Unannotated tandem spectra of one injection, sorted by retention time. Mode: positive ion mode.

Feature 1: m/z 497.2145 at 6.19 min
vs (above 70% of base peak): 148.999. m (10-30%): 83.052	101.063	150.001. w (below 10%): 84.055	188.902	206.908	318.866	336.878	354.891.

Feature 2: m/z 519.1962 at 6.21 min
vs (above 70% of base peak): 519.197. m (10-30%): 371.175. w (below 10%): 271.078	289.096	341.198	353.169	372.181	417.161	419.167	517.363.

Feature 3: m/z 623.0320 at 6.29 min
vs (above 70% of base peak): 540.005	623.032. s (30-70%): 477.985. m (10-30%): 393.963	413.971	415.966	455.983	475.989	541.009	558.016.

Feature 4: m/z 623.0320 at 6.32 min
vs (above 70% of base peak): 540.004	623.032. s (30-70%): 477.985. m (10-30%): 393.964	413.971	415.966	455.983	475.990	558.016. w (below 10%): 541.008.

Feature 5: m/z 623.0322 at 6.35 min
vs (above 70% of base peak): 540.004	623.032. m (10-30%): 393.964	413.971	455.982	475.990	477.986	558.015. w (below 10%): 415.966	541.007.

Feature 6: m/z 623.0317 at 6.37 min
vs (above 70% of base peak): 540.004	623.031. m (10-30%): 393.964	413.970	415.967	455.982	475.989	477.986	541.006	558.015.

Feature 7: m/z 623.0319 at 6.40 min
vs (above 70% of base peak): 540.004	623.032. s (30-70%): 477.985. m (10-30%): 331.944	393.963	413.970	415.967	455.983	475.990	558.015.

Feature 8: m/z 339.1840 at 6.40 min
vs (above 70% of base peak): 339.188. s (30-70%): 131.057	162.980	279.104. m (10-30%): 137.073	157.082	180.044.

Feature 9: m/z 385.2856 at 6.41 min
vs (above 70% of base peak): 385.284. m (10-30%): 325.204. w (below 10%): 137.033	150.984	183.041	204.868	258.913	265.260	286.020	341.178.

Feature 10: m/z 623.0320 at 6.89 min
vs (above 70% of base peak): 540.004	623.032. s (30-70%): 477.987. m (10-30%): 393.964	413.971	455.983	475.990	558.016. w (below 10%): 331.945	415.967.

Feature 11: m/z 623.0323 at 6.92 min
vs (above 70% of base peak): 540.005	623.032. s (30-70%): 477.987. m (10-30%): 393.963	413.971	415.968	455.983	475.991	558.016. w (below 10%): 541.008.

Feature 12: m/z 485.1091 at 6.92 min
vs (above 70% of base peak): 485.109. w (below 10%): 128.927	208.982	209.059	264.260	278.883	305.204	399.208	405.999.

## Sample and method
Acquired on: maXis
Run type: standard
Study: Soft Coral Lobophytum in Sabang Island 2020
